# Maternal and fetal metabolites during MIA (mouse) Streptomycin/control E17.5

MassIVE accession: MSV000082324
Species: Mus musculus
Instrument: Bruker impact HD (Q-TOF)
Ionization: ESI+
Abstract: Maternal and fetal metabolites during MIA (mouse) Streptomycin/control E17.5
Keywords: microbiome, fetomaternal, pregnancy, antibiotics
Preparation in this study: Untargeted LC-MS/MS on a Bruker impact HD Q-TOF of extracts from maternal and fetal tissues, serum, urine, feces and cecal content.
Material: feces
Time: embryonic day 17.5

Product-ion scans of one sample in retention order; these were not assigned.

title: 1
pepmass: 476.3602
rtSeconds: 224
| Peak m/z | rel. int. |
| :--- | :--- |
| 107.0938 | 12 |
| 126.0202 | 14 |
| 142.9467 | 10 |
| 165.1293 | 12 |
| 213.0993 | 10 |
| 219.0682 | 16 |
| 241.1379 | 14 |
| 263.0987 | 13 |
| 299.0769 | 15 |
| 357.2393 | 15 |
| 423.9414 | 16 |
| 449.3174 | 11 |
| 451.1069 | 13 |
| 451.1614 | 14 |
| 459.2788 | 13 |
| 474.1049 | 14 |
| 474.3391 | 16 |
| 476.3581 | 100 |

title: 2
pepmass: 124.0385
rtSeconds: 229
| Peak m/z | rel. int. |
| :--- | :--- |
| 123.0552 | 100 |
| 124.0126 | 9 |
| 124.0380 | 71 |
| 124.0606 | 11 |
| 124.0878 | 5 |

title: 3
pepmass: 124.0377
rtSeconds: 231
| Peak m/z | rel. int. |
| :--- | :--- |
| 98.0198 | 12 |
| 124.0364 | 100 |

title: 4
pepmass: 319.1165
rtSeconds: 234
| Peak m/z | rel. int. |
| :--- | :--- |
| 107.0487 | 59 |
| 125.0972 | 16 |
| 135.1134 | 17 |
| 150.0904 | 10 |
| 153.0535 | 9 |
| 177.0560 | 38 |
| 195.0629 | 68 |
| 207.0638 | 12 |
| 241.0881 | 10 |
| 243.0926 | 14 |
| 249.0873 | 11 |
| 281.1555 | 13 |
| 283.0993 | 13 |
| 298.1129 | 9 |
| 301.1047 | 83 |
| 304.0880 | 9 |
| 317.2039 | 11 |
| 319.1154 | 100 |

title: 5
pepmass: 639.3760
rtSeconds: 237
| Peak m/z | rel. int. |
| :--- | :--- |
| 141.0196 | 5 |
| 217.1021 | 5 |
| 245.1308 | 4 |
| 270.1337 | 4 |
| 285.1611 | 6 |
| 301.1552 | 11 |
| 343.1621 | 12 |
| 344.1718 | 32 |
| 345.1769 | 8 |
| 468.2519 | 56 |
| 469.2509 | 17 |
| 542.2538 | 7 |
| 593.3375 | 50 |
| 594.2969 | 5 |
| 594.3384 | 13 |
| 637.3396 | 5 |
| 637.3704 | 4 |
| 639.3741 | 100 |

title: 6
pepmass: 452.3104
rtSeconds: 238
| Peak m/z | rel. int. |
| :--- | :--- |
| 110.0712 | 8 |
| 137.0430 | 2 |
| 144.1012 | 7 |
| 156.0748 | 8 |
| 202.1618 | 2 |
| 241.1335 | 2 |
| 243.0729 | 2 |
| 350.1803 | 3 |
| 391.2942 | 3 |
| 406.3065 | 13 |
| 407.3068 | 3 |
| 408.3299 | 3 |
| 431.3140 | 2 |
| 431.7002 | 2 |
| 432.2412 | 2 |
| 433.3310 | 3 |
| 450.3099 | 3 |
| 452.3136 | 100 |

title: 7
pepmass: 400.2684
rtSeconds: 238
| Peak m/z | rel. int. |
| :--- | :--- |
| 85.0237 | 11 |
| 98.0602 | 10 |
| 125.0936 | 9 |
| 133.1019 | 8 |
| 161.1309 | 14 |
| 168.0811 | 9 |
| 175.1477 | 8 |
| 193.0932 | 10 |
| 197.1493 | 13 |
| 239.1797 | 9 |
| 249.1193 | 9 |
| 269.1269 | 9 |
| 285.1325 | 11 |
| 371.2003 | 10 |
| 385.0098 | 10 |
| 398.1031 | 11 |
| 398.2581 | 22 |
| 400.2676 | 100 |

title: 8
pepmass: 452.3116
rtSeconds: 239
| Peak m/z | rel. int. |
| :--- | :--- |
| 110.0668 | 4 |
| 124.0322 | 2 |
| 136.0622 | 2 |
| 144.1030 | 3 |
| 152.0648 | 2 |
| 156.0753 | 10 |
| 209.1297 | 2 |
| 271.0984 | 3 |
| 324.0916 | 2 |
| 381.2048 | 3 |
| 406.2719 | 3 |
| 406.3099 | 7 |
| 431.7118 | 2 |
| 449.1551 | 3 |
| 449.3352 | 3 |
| 450.1670 | 2 |
| 450.2870 | 4 |
| 452.3094 | 100 |

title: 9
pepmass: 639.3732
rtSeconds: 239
| Peak m/z | rel. int. |
| :--- | :--- |
| 211.1228 | 12 |
| 270.1363 | 9 |
| 285.1604 | 10 |
| 301.1512 | 23 |
| 329.1576 | 10 |
| 343.1644 | 36 |
| 344.1720 | 56 |
| 345.1857 | 9 |
| 468.1954 | 10 |
| 468.2488 | 100 |
| 469.2546 | 26 |
| 500.2900 | 7 |
| 538.2308 | 8 |
| 542.2540 | 8 |
| 593.3355 | 92 |
| 594.3394 | 33 |
| 619.2264 | 7 |
| 639.3796 | 80 |

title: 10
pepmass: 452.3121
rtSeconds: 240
| Peak m/z | rel. int. |
| :--- | :--- |
| 84.0911 | 7 |
| 169.0107 | 7 |
| 186.1172 | 7 |
| 196.1199 | 7 |
| 203.1407 | 8 |
| 245.1478 | 9 |
| 265.0793 | 7 |
| 330.9525 | 8 |
| 331.2002 | 7 |
| 335.1081 | 7 |
| 384.2357 | 7 |
| 408.3039 | 7 |
| 435.9067 | 7 |
| 437.3370 | 7 |
| 449.1478 | 7 |
| 450.1418 | 8 |
| 450.2837 | 12 |
| 452.3147 | 100 |

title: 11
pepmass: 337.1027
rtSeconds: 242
| Peak m/z | rel. int. |
| :--- | :--- |
| 120.0172 | 12 |
| 121.0323 | 16 |
| 139.0282 | 12 |
| 152.0951 | 15 |
| 171.0490 | 12 |
| 191.0680 | 14 |
| 211.1171 | 14 |
| 229.0567 | 12 |
| 244.0503 | 12 |
| 285.0898 | 12 |
| 293.1873 | 12 |
| 295.1228 | 13 |
| 298.0618 | 21 |
| 320.1159 | 12 |
| 321.9816 | 14 |
| 327.0922 | 13 |
| 328.1360 | 17 |
| 337.1034 | 100 |

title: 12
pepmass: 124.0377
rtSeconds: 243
| Peak m/z | rel. int. |
| :--- | :--- |
| 80.0483 | 9 |
| 83.9689 | 9 |
| 86.0465 | 14 |
| 95.0867 | 7 |
| 96.0475 | 12 |
| 119.0382 | 8 |
| 124.0394 | 100 |

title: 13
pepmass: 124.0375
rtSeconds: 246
| Peak m/z | rel. int. |
| :--- | :--- |
| 123.0538 | 100 |
| 124.0387 | 41 |
| 124.0565 | 13 |
| 124.0862 | 15 |

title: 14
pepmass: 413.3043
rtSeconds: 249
| Peak m/z | rel. int. |
| :--- | :--- |
| 84.0853 | 18 |
| 141.0876 | 21 |
| 145.0721 | 18 |
| 175.1447 | 19 |
| 211.1501 | 23 |
| 237.1656 | 16 |
| 241.1787 | 19 |
| 252.1852 | 23 |
| 252.2292 | 16 |
| 253.1942 | 16 |
| 325.1882 | 16 |
| 375.2590 | 19 |
| 391.6545 | 23 |
| 395.2618 | 24 |
| 395.3008 | 72 |
| 396.2884 | 31 |
| 411.3006 | 19 |
| 413.3097 | 100 |

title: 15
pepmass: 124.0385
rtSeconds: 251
| Peak m/z | rel. int. |
| :--- | :--- |
| 106.0283 | 11 |
| 124.0371 | 100 |

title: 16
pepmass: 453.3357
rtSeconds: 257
| Peak m/z | rel. int. |
| :--- | :--- |
| 109.1037 | 22 |
| 121.1013 | 22 |
| 144.0977 | 12 |
| 151.0744 | 48 |
| 159.1146 | 14 |
| 160.1200 | 14 |
| 161.1336 | 13 |
| 175.1455 | 25 |
| 179.1839 | 14 |
| 217.1960 | 17 |
| 321.2218 | 13 |
| 357.2336 | 13 |
| 407.3206 | 13 |
| 412.2359 | 18 |
| 415.2383 | 46 |
| 450.2828 | 27 |
| 451.2955 | 27 |
| 453.3319 | 100 |

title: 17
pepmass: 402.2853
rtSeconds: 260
| Peak m/z | rel. int. |
| :--- | :--- |
| 93.0698 | 5 |
| 130.0788 | 4 |
| 155.1507 | 8 |
| 163.1452 | 8 |
| 178.1618 | 4 |
| 199.0381 | 4 |
| 199.1703 | 3 |
| 218.1275 | 4 |
| 224.1375 | 3 |
| 259.9879 | 4 |
| 307.1989 | 4 |
| 343.0507 | 4 |
| 380.1765 | 3 |
| 381.1844 | 6 |
| 384.1697 | 4 |
| 400.3043 | 4 |
| 400.7281 | 4 |
| 402.2834 | 100 |

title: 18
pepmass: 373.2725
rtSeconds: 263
| Peak m/z | rel. int. |
| :--- | :--- |
| 121.0996 | 5 |
| 131.0819 | 6 |
| 136.0636 | 8 |
| 185.1358 | 7 |
| 199.1458 | 9 |
| 201.1759 | 6 |
| 213.1636 | 9 |
| 259.1596 | 6 |
| 263.1916 | 5 |
| 337.2469 | 7 |
| 353.2467 | 7 |
| 354.2480 | 5 |
| 355.1927 | 6 |
| 355.2603 | 88 |
| 356.1918 | 5 |
| 356.2630 | 7 |
| 371.2542 | 24 |
| 373.2698 | 100 |

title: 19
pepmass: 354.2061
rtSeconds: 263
| Peak m/z | rel. int. |
| :--- | :--- |
| 126.0213 | 8 |
| 147.0995 | 5 |
| 163.0684 | 5 |
| 187.1222 | 7 |
| 192.0508 | 5 |
| 222.1787 | 6 |
| 228.9727 | 5 |
| 282.1108 | 7 |
| 283.1142 | 6 |
| 289.1199 | 8 |
| 300.1095 | 6 |
| 310.1761 | 9 |
| 313.1797 | 6 |
| 320.0694 | 5 |
| 320.1211 | 5 |
| 335.3087 | 8 |
| 352.3310 | 10 |
| 354.2087 | 100 |

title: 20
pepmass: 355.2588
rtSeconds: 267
| Peak m/z | rel. int. |
| :--- | :--- |
| 127.0780 | 47 |
| 133.1063 | 50 |
| 149.1316 | 47 |
| 214.1637 | 72 |
| 241.1986 | 47 |
| 241.8309 | 45 |
| 253.1787 | 50 |
| 260.2195 | 44 |
| 267.1684 | 55 |
| 287.1075 | 44 |
| 289.1390 | 66 |
| 295.1585 | 47 |
| 321.2342 | 45 |
| 323.6678 | 52 |
| 344.8516 | 55 |
| 353.0602 | 52 |
| 353.1543 | 56 |
| 353.2219 | 100 |

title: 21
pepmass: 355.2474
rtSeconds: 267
| Peak m/z | rel. int. |
| :--- | :--- |
| 79.0554 | 4 |
| 135.0792 | 3 |
| 145.0997 | 9 |
| 159.1115 | 5 |
| 163.0481 | 4 |
| 165.0765 | 7 |
| 209.1712 | 6 |
| 229.0474 | 4 |
| 252.0849 | 3 |
| 289.2136 | 5 |
| 305.1319 | 5 |
| 313.0934 | 4 |
| 330.1609 | 4 |
| 335.8281 | 4 |
| 339.1844 | 4 |
| 353.1561 | 5 |
| 353.2540 | 8 |
| 355.2490 | 100 |

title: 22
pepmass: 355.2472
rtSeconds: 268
| Peak m/z | rel. int. |
| :--- | :--- |
| 81.0704 | 12 |
| 107.0798 | 9 |
| 116.0685 | 12 |
| 121.0970 | 12 |
| 136.0956 | 9 |
| 147.0486 | 13 |
| 183.0887 | 10 |
| 185.1310 | 11 |
| 189.0793 | 9 |
| 191.1141 | 10 |
| 193.0820 | 9 |
| 195.1526 | 10 |
| 269.1086 | 9 |
| 281.1660 | 15 |
| 287.1144 | 12 |
| 353.1650 | 14 |
| 353.2384 | 22 |
| 355.2453 | 100 |

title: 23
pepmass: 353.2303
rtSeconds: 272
| Peak m/z | rel. int. |
| :--- | :--- |
| 91.0538 | 50 |
| 115.0516 | 53 |
| 136.0115 | 69 |
| 159.1180 | 73 |
| 166.0795 | 61 |
| 169.0587 | 47 |
| 195.0620 | 45 |
| 204.1416 | 48 |
| 211.1492 | 64 |
| 223.1448 | 52 |
| 236.1288 | 48 |
| 245.1544 | 61 |
| 269.1236 | 47 |
| 275.3145 | 55 |
| 299.2073 | 100 |
| 321.1754 | 53 |
| 335.2301 | 72 |
| 351.1117 | 56 |

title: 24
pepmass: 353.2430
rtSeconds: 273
| Peak m/z | rel. int. |
| :--- | :--- |
| 137.0157 | 16 |
| 143.0866 | 10 |
| 145.0992 | 26 |
| 169.1037 | 13 |
| 177.1269 | 10 |
| 205.0806 | 14 |
| 209.1295 | 10 |
| 215.0683 | 9 |
| 259.1751 | 35 |
| 270.2058 | 11 |
| 273.0450 | 12 |
| 288.0831 | 11 |
| 299.1968 | 25 |
| 300.2075 | 17 |
| 312.0683 | 10 |
| 336.1876 | 12 |
| 351.2105 | 12 |
| 353.2425 | 100 |

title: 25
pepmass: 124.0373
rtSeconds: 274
| Peak m/z | rel. int. |
| :--- | :--- |
| 78.0346 | 8 |
| 120.9829 | 10 |
| 124.0391 | 100 |

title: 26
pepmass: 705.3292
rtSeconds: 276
| Peak m/z | rel. int. |
| :--- | :--- |
| 126.0203 | 33 |
| 162.0531 | 72 |
| 208.0594 | 100 |
| 300.1219 | 16 |
| 331.0788 | 17 |
| 463.2710 | 19 |
| 480.2730 | 34 |
| 505.2382 | 29 |
| 523.2526 | 25 |
| 599.2928 | 16 |
| 657.2568 | 22 |
| 664.2773 | 18 |
| 680.2502 | 46 |
| 681.2655 | 20 |
| 682.2667 | 19 |
| 683.2569 | 24 |
| 687.3301 | 53 |
| 699.2401 | 17 |

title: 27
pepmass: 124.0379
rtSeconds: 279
| Peak m/z | rel. int. |
| :--- | :--- |
| 97.1011 | 8 |
| 106.0037 | 6 |
| 124.0394 | 100 |

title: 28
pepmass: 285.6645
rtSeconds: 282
| Peak m/z | rel. int. |
| :--- | :--- |
| 145.0746 | 16 |
| 159.1216 | 20 |
| 165.0851 | 16 |
| 177.0849 | 15 |
| 206.1158 | 19 |
| 215.1188 | 91 |
| 224.1266 | 100 |
| 233.1285 | 39 |
| 236.1324 | 16 |
| 242.1414 | 59 |
| 245.1443 | 15 |
| 260.1216 | 18 |
| 260.1479 | 26 |
| 263.1454 | 20 |
| 267.9292 | 16 |
| 272.1549 | 45 |
| 274.1585 | 19 |
| 283.1622 | 21 |

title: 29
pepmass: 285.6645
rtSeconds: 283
| Peak m/z | rel. int. |
| :--- | :--- |
| 145.1018 | 23 |
| 162.1256 | 17 |
| 190.0940 | 20 |
| 191.1094 | 20 |
| 206.1111 | 29 |
| 215.1176 | 24 |
| 224.1248 | 100 |
| 233.1271 | 32 |
| 242.1346 | 55 |
| 251.0600 | 15 |
| 251.0989 | 26 |
| 251.1390 | 34 |
| 253.1446 | 22 |
| 262.8907 | 15 |
| 272.1415 | 35 |
| 274.1139 | 17 |
| 274.1409 | 16 |
| 283.1576 | 20 |

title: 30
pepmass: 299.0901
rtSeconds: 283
| Peak m/z | rel. int. |
| :--- | :--- |
| 81.0717 | 8 |
| 111.9852 | 11 |
| 131.0859 | 7 |
| 139.0556 | 6 |
| 167.0289 | 6 |
| 171.0861 | 8 |
| 184.0409 | 6 |
| 210.0636 | 6 |
| 211.0749 | 10 |
| 215.0629 | 7 |
| 227.0740 | 6 |
| 256.0722 | 13 |
| 263.1059 | 6 |
| 277.1537 | 7 |
| 279.0556 | 6 |
| 284.0680 | 7 |
| 286.1264 | 7 |
| 299.0938 | 100 |

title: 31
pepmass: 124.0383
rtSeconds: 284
| Peak m/z | rel. int. |
| :--- | :--- |
| 123.0554 | 100 |
| 123.0965 | 5 |
| 124.0143 | 4 |
| 124.0365 | 67 |
| 124.0590 | 15 |

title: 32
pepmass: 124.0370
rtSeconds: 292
| Peak m/z | rel. int. |
| :--- | :--- |
| 78.0364 | 14 |
| 80.0474 | 11 |
| 83.0232 | 7 |
| 124.0381 | 100 |

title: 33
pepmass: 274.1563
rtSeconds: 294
| Peak m/z | rel. int. |
| :--- | :--- |
| 120.0922 | 18 |
| 140.1520 | 19 |
| 166.0912 | 14 |
| 194.0985 | 15 |
| 196.0937 | 21 |
| 201.0998 | 14 |
| 206.1179 | 14 |
| 212.1246 | 18 |
| 214.0880 | 14 |
| 224.1237 | 100 |
| 233.1294 | 63 |
| 245.1380 | 23 |
| 254.1566 | 13 |
| 256.1657 | 19 |
| 260.1473 | 24 |
| 263.1508 | 33 |
| 266.1262 | 26 |
| 272.1536 | 70 |

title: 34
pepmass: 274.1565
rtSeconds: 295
| Peak m/z | rel. int. |
| :--- | :--- |
| 95.0854 | 18 |
| 131.9738 | 14 |
| 144.0589 | 16 |
| 148.0444 | 13 |
| 169.0758 | 22 |
| 183.0864 | 17 |
| 192.0817 | 18 |
| 207.8280 | 19 |
| 215.1214 | 100 |
| 224.1257 | 99 |
| 233.1304 | 61 |
| 251.1342 | 20 |
| 260.1473 | 46 |
| 262.1475 | 15 |
| 262.8213 | 14 |
| 263.1530 | 30 |
| 272.1551 | 97 |
| 274.1573 | 35 |

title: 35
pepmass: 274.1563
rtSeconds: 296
| Peak m/z | rel. int. |
| :--- | :--- |
| 94.0730 | 18 |
| 97.0605 | 12 |
| 112.9925 | 13 |
| 113.9668 | 16 |
| 137.0514 | 15 |
| 145.1029 | 13 |
| 152.0660 | 12 |
| 159.1173 | 19 |
| 176.0770 | 20 |
| 215.1182 | 62 |
| 223.1019 | 19 |
| 224.1249 | 100 |
| 225.1432 | 15 |
| 233.1291 | 64 |
| 235.1169 | 13 |
| 263.1521 | 25 |
| 264.1382 | 13 |
| 272.1521 | 21 |

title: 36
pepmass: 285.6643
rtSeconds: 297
| Peak m/z | rel. int. |
| :--- | :--- |
| 143.0550 | 10 |
| 169.0190 | 11 |
| 196.0948 | 10 |
| 215.1174 | 33 |
| 224.1257 | 100 |
| 225.1281 | 12 |
| 233.1280 | 83 |
| 242.1350 | 71 |
| 251.1392 | 40 |
| 254.1437 | 30 |
| 260.1473 | 26 |
| 261.1528 | 11 |
| 263.1497 | 29 |
| 272.1559 | 60 |
| 273.1600 | 11 |
| 274.1551 | 28 |
| 283.1331 | 11 |
| 283.1628 | 11 |

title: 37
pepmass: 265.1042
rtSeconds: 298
| Peak m/z | rel. int. |
| :--- | :--- |
| 159.0716 | 6 |
| 173.0648 | 9 |
| 188.0944 | 6 |
| 192.1039 | 7 |
| 203.0961 | 6 |
| 205.1069 | 6 |
| 206.1092 | 12 |
| 215.1270 | 9 |
| 223.0592 | 7 |
| 224.1237 | 14 |
| 232.2280 | 7 |
| 233.1190 | 18 |
| 242.1345 | 17 |
| 243.1362 | 7 |
| 251.1398 | 9 |
| 260.1450 | 6 |
| 263.1515 | 11 |
| 265.1037 | 100 |

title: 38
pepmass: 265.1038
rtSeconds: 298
| Peak m/z | rel. int. |
| :--- | :--- |
| 123.0452 | 5 |
| 143.0319 | 5 |
| 178.1004 | 6 |
| 215.1138 | 6 |
| 215.2101 | 6 |
| 217.1214 | 5 |
| 223.1498 | 6 |
| 224.1246 | 18 |
| 233.1036 | 5 |
| 233.1273 | 15 |
| 241.9842 | 6 |
| 242.1312 | 5 |
| 247.2350 | 5 |
| 249.1988 | 4 |
| 251.1746 | 8 |
| 254.1155 | 7 |
| 254.1422 | 8 |
| 265.1038 | 100 |

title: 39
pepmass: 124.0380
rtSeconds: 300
| Peak m/z | rel. int. |
| :--- | :--- |
| 76.8714 | 25 |
| 90.9352 | 16 |
| 113.9589 | 14 |
| 124.0381 | 100 |

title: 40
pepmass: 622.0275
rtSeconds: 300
| Peak m/z | rel. int. |
| :--- | :--- |
| 108.8554 | 4 |
| 124.0373 | 8 |
| 267.9313 | 6 |
| 274.1688 | 4 |
| 311.9378 | 4 |
| 353.9570 | 6 |
| 455.9885 | 5 |
| 462.2784 | 4 |
| 469.3225 | 5 |
| 477.9833 | 5 |
| 521.2740 | 6 |
| 539.9992 | 9 |
| 584.3355 | 5 |
| 607.2811 | 4 |
| 619.3693 | 6 |
| 619.8860 | 4 |
| 620.3323 | 4 |
| 622.0301 | 100 |

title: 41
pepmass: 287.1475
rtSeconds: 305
| Peak m/z | rel. int. |
| :--- | :--- |
| 83.0832 | 13 |
| 113.0590 | 100 |
| 114.0612 | 11 |
| 116.0689 | 11 |
| 121.0548 | 14 |
| 137.0585 | 15 |
| 151.0296 | 16 |
| 179.0388 | 10 |
| 184.0754 | 17 |
| 184.1631 | 14 |
| 226.2113 | 11 |
| 245.1313 | 16 |
| 250.1538 | 16 |
| 251.0862 | 12 |
| 251.1705 | 11 |
| 271.1380 | 19 |
| 272.1456 | 12 |
| 284.1652 | 16 |

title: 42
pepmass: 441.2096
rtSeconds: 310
| Peak m/z | rel. int. |
| :--- | :--- |
| 109.1016 | 6 |
| 121.0991 | 6 |
| 215.1782 | 6 |
| 261.1724 | 5 |
| 269.1234 | 5 |
| 299.1609 | 5 |
| 335.0692 | 5 |
| 354.1506 | 5 |
| 369.1948 | 5 |
| 378.9658 | 7 |
| 381.1364 | 5 |
| 386.9634 | 6 |
| 420.2761 | 5 |
| 421.3490 | 6 |
| 423.2819 | 8 |
| 423.3063 | 7 |
| 439.3621 | 6 |
| 441.2076 | 100 |

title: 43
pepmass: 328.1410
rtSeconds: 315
| Peak m/z | rel. int. |
| :--- | :--- |
| 201.0929 | 12 |
| 207.0894 | 12 |
| 209.1081 | 15 |
| 216.1085 | 18 |
| 220.0842 | 12 |
| 227.1057 | 13 |
| 229.1025 | 12 |
| 229.1941 | 13 |
| 230.8971 | 12 |
| 238.0760 | 13 |
| 238.1063 | 22 |
| 259.1143 | 28 |
| 268.1210 | 35 |
| 280.1294 | 14 |
| 293.2112 | 17 |
| 293.6807 | 12 |
| 298.1337 | 95 |
| 328.1431 | 100 |

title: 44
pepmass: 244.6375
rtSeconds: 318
| Peak m/z | rel. int. |
| :--- | :--- |
| 81.0684 | 6 |
| 94.0741 | 4 |
| 107.0861 | 15 |
| 146.1086 | 5 |
| 155.0397 | 4 |
| 169.1015 | 4 |
| 170.0804 | 12 |
| 172.9756 | 5 |
| 175.0273 | 10 |
| 197.1008 | 4 |
| 206.1123 | 11 |
| 215.1181 | 10 |
| 224.1247 | 69 |
| 226.0891 | 6 |
| 233.1316 | 65 |
| 233.2908 | 7 |
| 234.1307 | 5 |
| 242.1361 | 100 |

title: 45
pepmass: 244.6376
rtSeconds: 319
| Peak m/z | rel. int. |
| :--- | :--- |
| 81.0724 | 5 |
| 93.0437 | 5 |
| 119.0838 | 7 |
| 142.0471 | 5 |
| 142.0763 | 5 |
| 147.8797 | 6 |
| 168.0743 | 7 |
| 170.0778 | 9 |
| 183.0789 | 5 |
| 196.0938 | 5 |
| 209.0604 | 5 |
| 215.1160 | 14 |
| 220.1178 | 5 |
| 224.1251 | 51 |
| 233.1302 | 58 |
| 242.1363 | 100 |
| 242.8717 | 5 |
| 243.1302 | 8 |

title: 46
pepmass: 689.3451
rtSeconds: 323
| Peak m/z | rel. int. |
| :--- | :--- |
| 126.0210 | 46 |
| 128.0149 | 22 |
| 146.0603 | 22 |
| 208.0632 | 39 |
| 213.1664 | 23 |
| 227.1417 | 22 |
| 281.2263 | 23 |
| 337.2523 | 79 |
| 462.2639 | 100 |
| 463.2693 | 27 |
| 464.2709 | 22 |
| 498.2807 | 19 |
| 629.2047 | 20 |
| 653.3288 | 27 |
| 654.3322 | 26 |
| 671.3265 | 76 |
| 672.3417 | 23 |
| 689.3429 | 48 |

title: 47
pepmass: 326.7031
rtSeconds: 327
| Peak m/z | rel. int. |
| :--- | :--- |
| 226.1478 | 7 |
| 232.1490 | 13 |
| 235.1537 | 12 |
| 241.1507 | 7 |
| 250.1588 | 10 |
| 251.1682 | 6 |
| 256.1643 | 14 |
| 265.1650 | 8 |
| 274.1702 | 6 |
| 281.1481 | 8 |
| 294.6876 | 7 |
| 303.6893 | 52 |
| 304.1848 | 9 |
| 304.6947 | 8 |
| 312.6891 | 15 |
| 315.1963 | 100 |
| 315.6967 | 24 |
| 316.1987 | 9 |

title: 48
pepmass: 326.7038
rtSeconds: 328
| Peak m/z | rel. int. |
| :--- | :--- |
| 173.1402 | 12 |
| 217.1382 | 24 |
| 241.1457 | 28 |
| 250.1567 | 17 |
| 255.2232 | 11 |
| 263.0269 | 11 |
| 265.1606 | 31 |
| 274.1695 | 13 |
| 275.1354 | 13 |
| 283.1852 | 18 |
| 294.6921 | 26 |
| 299.1559 | 15 |
| 303.6847 | 65 |
| 315.1946 | 100 |
| 315.6965 | 65 |
| 316.2000 | 12 |
| 324.2021 | 31 |
| 324.7033 | 15 |

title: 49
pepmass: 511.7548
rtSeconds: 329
| Peak m/z | rel. int. |
| :--- | :--- |
| 121.1007 | 5 |
| 133.1056 | 6 |
| 237.0293 | 6 |
| 244.0406 | 5 |
| 279.0415 | 13 |
| 280.0640 | 9 |
| 400.1737 | 5 |
| 425.1013 | 10 |
| 473.3706 | 5 |
| 481.0866 | 33 |
| 482.1001 | 5 |
| 491.2481 | 5 |
| 491.7502 | 9 |
| 500.2477 | 100 |
| 500.7521 | 41 |
| 501.2181 | 5 |
| 501.2567 | 8 |
| 509.3355 | 5 |

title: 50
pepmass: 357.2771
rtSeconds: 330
| Peak m/z | rel. int. |
| :--- | :--- |
| 86.0960 | 10 |
| 142.0331 | 12 |
| 147.1181 | 12 |
| 150.0610 | 11 |
| 151.0723 | 10 |
| 157.0981 | 10 |
| 159.1235 | 10 |
| 175.1149 | 10 |
| 179.1936 | 12 |
| 216.0482 | 12 |
| 229.1900 | 19 |
| 233.1573 | 16 |
| 282.0818 | 12 |
| 303.2419 | 17 |
| 328.0535 | 10 |
| 339.2768 | 23 |
| 355.2835 | 14 |
| 357.2791 | 100 |

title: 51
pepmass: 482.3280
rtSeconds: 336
| Peak m/z | rel. int. |
| :--- | :--- |
| 133.0623 | 19 |
| 174.0879 | 13 |
| 179.0410 | 14 |
| 277.1895 | 12 |
| 279.0302 | 13 |
| 293.2252 | 11 |
| 316.2869 | 11 |
| 321.2585 | 12 |
| 337.2574 | 25 |
| 344.6852 | 11 |
| 409.3374 | 14 |
| 428.2963 | 100 |
| 446.3114 | 76 |
| 461.8119 | 12 |
| 464.2891 | 28 |
| 464.3241 | 23 |
| 480.1018 | 12 |
| 482.3350 | 69 |

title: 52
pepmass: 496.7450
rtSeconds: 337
| Peak m/z | rel. int. |
| :--- | :--- |
| 163.1510 | 8 |
| 195.0507 | 6 |
| 205.1581 | 9 |
| 227.1797 | 6 |
| 245.1908 | 6 |
| 249.0284 | 11 |
| 323.0209 | 6 |
| 337.2545 | 5 |
| 439.3535 | 7 |
| 451.0694 | 14 |
| 457.3819 | 9 |
| 459.3683 | 8 |
| 476.2402 | 7 |
| 478.2521 | 9 |
| 485.2397 | 100 |
| 485.7417 | 57 |
| 486.2493 | 22 |
| 496.7405 | 7 |

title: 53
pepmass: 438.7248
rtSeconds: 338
| Peak m/z | rel. int. |
| :--- | :--- |
| 81.0692 | 4 |
| 95.0856 | 7 |
| 105.0722 | 4 |
| 119.0831 | 5 |
| 133.0993 | 5 |
| 185.1320 | 5 |
| 203.1817 | 6 |
| 207.0340 | 8 |
| 207.1746 | 5 |
| 233.1917 | 4 |
| 261.0284 | 10 |
| 279.0398 | 25 |
| 335.0298 | 19 |
| 353.0307 | 5 |
| 418.2112 | 7 |
| 427.2167 | 100 |
| 427.7193 | 32 |
| 428.2159 | 12 |

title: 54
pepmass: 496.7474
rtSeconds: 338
| Peak m/z | rel. int. |
| :--- | :--- |
| 147.1245 | 11 |
| 163.1082 | 9 |
| 175.1491 | 10 |
| 185.0131 | 9 |
| 200.1471 | 7 |
| 249.0202 | 10 |
| 263.0117 | 8 |
| 320.2462 | 8 |
| 344.0937 | 8 |
| 451.0689 | 11 |
| 453.2968 | 9 |
| 458.3726 | 12 |
| 476.2527 | 9 |
| 476.7410 | 9 |
| 485.2437 | 100 |
| 485.7420 | 61 |
| 486.2418 | 18 |
| 496.7452 | 12 |

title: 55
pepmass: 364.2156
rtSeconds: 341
| Peak m/z | rel. int. |
| :--- | :--- |
| 109.1053 | 16 |
| 145.1020 | 11 |
| 158.9960 | 22 |
| 177.0054 | 11 |
| 177.0274 | 11 |
| 183.1196 | 11 |
| 189.0060 | 19 |
| 227.1767 | 13 |
| 247.1027 | 10 |
| 263.1332 | 12 |
| 285.0716 | 15 |
| 288.0673 | 13 |
| 342.7032 | 11 |
| 343.7011 | 14 |
| 347.6668 | 10 |
| 352.7060 | 100 |
| 353.2067 | 27 |
| 355.2173 | 16 |

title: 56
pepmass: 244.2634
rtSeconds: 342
| Peak m/z | rel. int. |
| :--- | :--- |
| 147.1023 | 11 |
| 153.0223 | 18 |
| 167.1094 | 9 |
| 183.1737 | 12 |
| 184.0495 | 14 |
| 193.0370 | 10 |
| 217.0372 | 6 |
| 217.0749 | 8 |
| 220.9457 | 16 |
| 226.2630 | 5 |
| 241.0838 | 9 |
| 242.2838 | 12 |
| 244.2660 | 100 |

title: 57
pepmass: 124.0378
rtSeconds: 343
| Peak m/z | rel. int. |
| :--- | :--- |
| 81.0723 | 6 |
| 84.9594 | 25 |
| 124.0389 | 100 |

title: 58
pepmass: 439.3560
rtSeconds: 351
| Peak m/z | rel. int. |
| :--- | :--- |
| 85.0258 | 20 |
| 86.0957 | 13 |
| 109.1008 | 22 |
| 123.0576 | 14 |
| 123.1188 | 16 |
| 135.1157 | 33 |
| 145.0990 | 23 |
| 189.1687 | 22 |
| 203.1764 | 25 |
| 207.1749 | 15 |
| 217.1956 | 16 |
| 231.2083 | 25 |
| 249.1810 | 18 |
| 359.3155 | 15 |
| 365.2752 | 19 |
| 421.3333 | 15 |
| 437.1882 | 33 |
| 439.3583 | 100 |

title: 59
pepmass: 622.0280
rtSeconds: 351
| Peak m/z | rel. int. |
| :--- | :--- |
| 153.0129 | 4 |
| 190.1626 | 4 |
| 199.1796 | 3 |
| 212.9159 | 7 |
| 237.1039 | 4 |
| 292.9279 | 6 |
| 306.9514 | 4 |
| 350.2753 | 3 |
| 385.1359 | 3 |
| 402.1273 | 3 |
| 413.9807 | 6 |
| 415.9693 | 4 |
| 492.8638 | 5 |
| 526.1492 | 5 |
| 528.2777 | 5 |
| 540.0134 | 8 |
| 603.2762 | 8 |
| 622.0282 | 100 |

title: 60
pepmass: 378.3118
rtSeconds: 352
| Peak m/z | rel. int. |
| :--- | :--- |
| 131.0913 | 3 |
| 153.1270 | 3 |
| 161.1351 | 3 |
| 180.0879 | 3 |
| 293.0398 | 3 |
| 297.2450 | 3 |
| 305.0489 | 3 |
| 305.2930 | 35 |
| 306.2991 | 8 |
| 332.3045 | 12 |
| 333.2939 | 4 |
| 334.3165 | 7 |
| 353.1780 | 4 |
| 361.2114 | 4 |
| 363.2961 | 3 |
| 365.1379 | 3 |
| 373.0132 | 3 |
| 378.3115 | 100 |
